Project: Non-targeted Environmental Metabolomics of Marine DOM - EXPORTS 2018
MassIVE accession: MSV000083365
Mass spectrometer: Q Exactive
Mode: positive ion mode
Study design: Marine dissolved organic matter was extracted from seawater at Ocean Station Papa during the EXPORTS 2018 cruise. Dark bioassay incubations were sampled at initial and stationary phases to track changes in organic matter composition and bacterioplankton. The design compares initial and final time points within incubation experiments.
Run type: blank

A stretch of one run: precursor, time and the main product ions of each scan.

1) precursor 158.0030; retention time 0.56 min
mass,RelativeIntensity
78.997,91
84.960,14
97.008,385
106.992,488
125.003,999
130.008,18
148.018,26
158.003,24

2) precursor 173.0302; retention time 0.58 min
mass,RelativeIntensity
84.960,71
85.963,15
97.008,21
99.003,105
102.970,17
104.009,15
122.019,578
132.004,165
145.035,12
150.014,999
173.030,24

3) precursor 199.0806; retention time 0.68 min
mass,RelativeIntensity
76.928,40
80.948,29
84.960,999
97.008,65
102.970,209
106.992,202
115.957,42
120.981,105
125.003,450
125.986,134
133.968,94
135.966,44
143.997,322
151.979,61
153.976,33
158.003,193
162.007,43
176.014,125

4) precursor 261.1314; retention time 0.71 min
mass,RelativeIntensity
80.948,23
84.960,54
118.881,9
120.878,48
160.097,8
161.903,9
178.837,184
179.915,27
196.847,206
196.891,22
197.926,58
214.858,134
214.903,72
219.863,24
232.915,60
237.874,17
237.919,13
261.131,999

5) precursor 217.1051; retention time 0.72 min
mass,RelativeIntensity
76.928,18
120.878,126
122.020,53
134.853,255
134.887,95
152.864,21
152.897,96
152.939,31
161.905,25
161.940,57
170.907,42
175.879,136
179.916,58
179.951,104
193.890,646
197.926,100
211.901,96
217.105,999

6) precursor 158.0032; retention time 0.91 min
mass,RelativeIntensity
78.997,82
84.045,11
84.960,34
97.008,376
98.060,48
106.992,437
111.968,24
115.087,12
125.003,999
129.979,15
130.008,18
140.034,12
148.018,24
158.003,27

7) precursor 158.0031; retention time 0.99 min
mass,RelativeIntensity
78.997,81
97.008,373
98.060,20
106.992,469
111.968,28
120.024,11
125.003,999
130.008,19
140.034,13
148.018,27
158.003,26

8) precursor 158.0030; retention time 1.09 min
mass,RelativeIntensity
78.997,86
97.008,375
97.065,11
106.992,483
111.968,27
120.024,12
125.003,999
129.979,11
130.008,15
140.034,13
148.019,19
158.003,31

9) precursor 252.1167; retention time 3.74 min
mass,RelativeIntensity
80.948,33
101.060,36
103.860,30
105.033,39
137.006,51
159.102,32
162.038,32
162.091,52
163.855,31
190.032,999
190.086,60
207.059,235
208.043,195
211.130,91
228.961,32
234.149,32

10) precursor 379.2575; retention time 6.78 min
mass,RelativeIntensity
102.123,12
123.042,17
180.078,12
181.083,14
193.084,32
194.115,20
221.080,15
319.150,23
321.129,35
321.166,23
347.232,135
379.256,999

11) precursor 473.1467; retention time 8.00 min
mass,RelativeIntensity
123.042,181
137.058,45
177.089,34
181.083,61
197.079,74
200.952,114
230.111,35
251.127,40
301.877,32
304.109,37
305.698,33
409.177,189
417.085,103
418.691,34
473.146,999

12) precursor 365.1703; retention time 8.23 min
mass,RelativeIntensity
97.065,65
99.045,72
123.042,136
146.982,425
163.074,54
164.993,86
179.067,98
184.804,46
193.084,175
205.085,52
247.070,197
265.083,410
291.158,80
305.171,67
307.118,62
307.152,205
321.145,70
365.167,999

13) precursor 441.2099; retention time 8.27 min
mass,RelativeIntensity
90.977,111
123.042,999
137.057,315
177.089,138
179.068,175
181.083,227
193.084,170
195.099,88
197.078,152
235.131,114
237.110,338
251.125,176
253.105,158
253.141,139
293.136,94
311.146,240
311.179,91
441.204,956

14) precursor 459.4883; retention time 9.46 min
mass,RelativeIntensity
83.061,87
97.065,38
123.042,273
137.057,105
179.067,39
181.083,74
189.958,24
197.079,96
211.094,28
230.225,53
230.248,999
237.110,50
251.125,41
255.118,28
271.117,29
311.147,40
375.221,27
419.117,26

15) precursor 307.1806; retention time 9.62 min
mass,RelativeIntensity
90.977,23
107.086,18
109.065,19
111.080,17
113.060,23
123.042,30
123.081,18
137.097,18
153.070,21
181.065,999
191.068,21
193.084,29
198.092,224
238.123,87
247.168,15
249.111,116
249.183,878
289.214,15

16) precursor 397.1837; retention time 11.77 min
mass,RelativeIntensity
121.062,116
123.042,524
123.080,74
137.057,181
177.088,81
179.068,133
179.104,68
181.084,93
193.084,268
195.098,76
207.099,179
209.079,999
223.095,87
237.110,536
267.120,190
309.165,73
323.147,115
397.181,901

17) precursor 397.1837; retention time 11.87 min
mass,RelativeIntensity
121.062,125
123.042,548
123.080,71
137.057,167
177.087,76
179.068,110
181.084,91
193.084,295
207.099,232
209.079,999
223.093,82
237.110,550
239.087,68
251.087,65
267.120,277
323.146,136
365.155,73
397.180,886

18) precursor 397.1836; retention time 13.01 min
mass,RelativeIntensity
121.062,120
123.042,536
137.057,222
153.052,66
177.089,85
179.068,117
181.083,72
193.084,298
195.099,81
197.078,74
207.099,255
209.078,999
223.093,73
237.110,516
267.121,252
323.146,96
365.156,81
397.181,879

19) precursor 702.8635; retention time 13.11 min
mass,RelativeIntensity
80.948,18
90.977,356
125.894,15
158.964,426
169.833,15
183.798,13
200.952,27
216.923,19
226.952,999
258.724,16
282.891,19
294.885,24
294.939,64
362.926,251
421.421,20
430.915,54
663.230,21

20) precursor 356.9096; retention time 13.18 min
mass,RelativeIntensity
90.977,999
123.042,22
137.057,13
197.079,10
208.913,11
209.078,12
220.935,810
238.944,10
288.922,318
310.901,10

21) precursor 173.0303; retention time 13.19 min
mass,RelativeIntensity
90.903,19
97.008,19
99.003,95
104.008,17
122.019,559
131.930,18
132.004,182
145.035,17
149.941,62
150.014,999
173.030,39

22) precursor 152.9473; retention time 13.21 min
mass,RelativeIntensity
79.997,72
88.004,183
88.952,77
89.002,999
97.010,64
98.007,452
100.014,290
101.011,121
111.020,43
111.081,77
111.968,408
112.018,279
115.964,64
117.960,248
129.979,188
130.017,48
135.970,155
140.975,113

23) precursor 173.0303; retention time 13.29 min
mass,RelativeIntensity
90.903,22
97.008,21
99.003,95
104.009,15
122.019,560
131.930,20
132.004,171
145.035,17
149.941,65
150.014,999
173.030,38

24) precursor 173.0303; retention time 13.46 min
mass,RelativeIntensity
90.903,42
97.008,17
99.003,87
104.008,13
113.023,10
122.019,514
131.930,35
132.004,166
145.035,16
148.977,13
149.940,123
150.014,999
167.951,11
173.030,36
